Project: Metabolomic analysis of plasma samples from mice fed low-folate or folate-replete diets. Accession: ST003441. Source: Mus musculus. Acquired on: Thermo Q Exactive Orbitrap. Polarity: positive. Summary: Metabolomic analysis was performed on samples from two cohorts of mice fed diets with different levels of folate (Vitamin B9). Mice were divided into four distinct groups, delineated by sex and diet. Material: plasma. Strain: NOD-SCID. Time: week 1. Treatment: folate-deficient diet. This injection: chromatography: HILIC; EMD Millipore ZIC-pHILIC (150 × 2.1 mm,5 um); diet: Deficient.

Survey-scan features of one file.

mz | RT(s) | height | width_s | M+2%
572.805 | 1077 | 8.5e5 | 13 | -
954.683 | 1077 | 8.5e5 | 14 | -
749.801 | 1077 | 7.2e5 | 15 | -
464.857 | 1077 | 7.1e5 | 17 | -
990.756 | 1077 | 6.7e5 | 15 | -
528.855 | 1077 | 6.4e5 | 18 | -
853.792 | 1077 | 6.1e5 | 9 | -
870.701 | 1077 | 6.0e5 | 13 | -
917.766 | 1077 | 5.9e5 | 13 | -
833.784 | 1077 | 5.8e5 | 12 | -
802.783 | 1077 | 5.4e5 | 15 | -
811.802 | 1077 | 4.9e5 | 14 | -
948.764 | 1077 | 4.8e5 | 9 | -
895.782 | 1077 | 4.8e5 | 12 | -
526.831 | 1077 | 4.5e5 | 16 | -
784.734 | 1077 | 4.5e5 | 16 | -
976.666 | 1077 | 4.0e5 | 9 | -
793.764 | 1077 | 3.7e5 | 13 | -
778.828 | 1077 | 3.4e5 | 14 | -
824.764 | 1077 | 3.4e5 | 10 | -
248.931 | 1077 | 3.4e5 | 15 | -
436.356 | 1077 | 3.1e5 | 12 | -
593.330 | 1077 | 2.8e5 | 12 | -
677.310 | 1077 | 2.7e5 | 7 | -
235.128 | 1077 | 2.3e5 | 23 | -
551.340 | 1077 | 2.0e5 | 7 | -
413.266 | 1077 | 1.9e5 | 23 | -
678.768 | 1078 | 1.1e6 | 14 | -
583.810 | 1078 | 1.0e6 | 13 | -
601.847 | 1078 | 9.0e5 | 12 | -
718.801 | 1078 | 8.5e5 | 14 | -
729.791 | 1078 | 8.2e5 | 8 | -
687.801 | 1078 | 7.8e5 | 14 | -
968.774 | 1078 | 7.6e5 | 15 | -
727.819 | 1078 | 7.6e5 | 13 | -
643.838 | 1078 | 7.2e5 | 15 | -
667.792 | 1078 | 6.6e5 | 13 | -
817.720 | 1078 | 5.7e5 | 14 | -
897.756 | 1078 | 5.3e5 | 14 | -
740.783 | 1078 | 5.0e5 | 12 | -
855.763 | 1078 | 4.9e5 | 12 | -
615.813 | 1078 | 4.9e5 | 9 | -
813.774 | 1078 | 4.8e5 | 10 | -
694.846 | 1078 | 4.5e5 | 18 | -
610.864 | 1078 | 4.2e5 | 14 | -
709.783 | 1078 | 4.1e5 | 18 | -
835.756 | 1078 | 3.7e5 | 14 | -
758.819 | 1078 | 3.6e5 | 13 | -
84.963 | 1078 | 3.3e5 | 17 | -
937.774 | 1078 | 3.2e5 | 12 | -
795.737 | 1078 | 2.5e5 | 14 | -
972.719 | 1078 | 2.2e5 | 15 | -
517.865 | 1078 | 2.2e5 | 13 | -
136.022 | 1078 | 1.9e5 | 116 | -
603.820 | 1079 | 9.9e5 | 13 | -
711.755 | 1079 | 9.0e5 | 18 | -
477.846 | 1079 | 8.9e5 | 13 | -
780.800 | 1079 | 7.0e5 | 15 | -
645.810 | 1079 | 6.7e5 | 15 | -
455.864 | 1079 | 4.9e5 | 13 | -
340.860 | 1079 | 4.1e5 | 16 | -
866.757 | 1079 | 3.8e5 | 14 | -
939.747 | 1079 | 3.7e5 | 14 | -
848.717 | 1079 | 3.5e5 | 16 | -
520.340 | 1079 | 3.3e5 | 12 | -
487.868 | 1079 | 3.2e5 | 16 | -
837.721 | 1079 | 3.1e5 | 17 | -
235.015 | 1079 | 3.0e5 | 17 | -
888.739 | 1079 | 2.6e5 | 17 | -
359.895 | 1079 | 2.5e5 | 10 | -
274.792 | 1079 | 2.2e5 | 8 | -
500.329 | 1079 | 2.1e5 | 8 | -
488.869 | 1079 | 2.1e5 | 12 | -
590.856 | 1079 | 2.0e5 | 9 | -
708.313 | 1079 | 1.9e5 | 9 | -
72.758 | 1079 | 1.6e5 | 13 | -
542.821 | 1079 | 1.2e5 | 8 | -
179.065 | 1080 | 7.3e5 | 22 | -
128.961 | 1080 | 7.0e5 | 20 | -
791.792 | 1080 | 6.0e5 | 12 | -
360.878 | 1080 | 5.5e5 | 14 | -
559.855 | 1080 | 5.2e5 | 14 | -
700.766 | 1080 | 4.5e5 | 12 | -
128.970 | 1080 | 4.0e5 | 12 | -
689.771 | 1080 | 3.4e5 | 6 | -
699.795 | 1080 | 3.2e5 | 14 | -
274.787 | 1080 | 3.0e5 | 7 | -
274.935 | 1080 | 2.9e5 | 16 | -
128.927 | 1080 | 2.8e5 | 14 | -
509.348 | 1080 | 2.7e5 | 17 | -
773.755 | 1080 | 2.6e5 | 23 | -
646.311 | 1080 | 2.3e5 | 5 | -
638.796 | 1080 | 2.2e5 | 8 | -
168.938 | 1080 | 2.0e5 | 12 | -
604.322 | 1080 | 1.8e5 | 10 | -
192.168 | 1081 | 3.1e5 | 223 | -
420.319 | 1082 | 2.4e5 | 505 | -
202.922 | 1082 | 2.1e5 | 16 | -
908.746 | 1082 | 2.1e5 | 7 | -
128.916 | 1083 | 1.0e6 | 6 | -
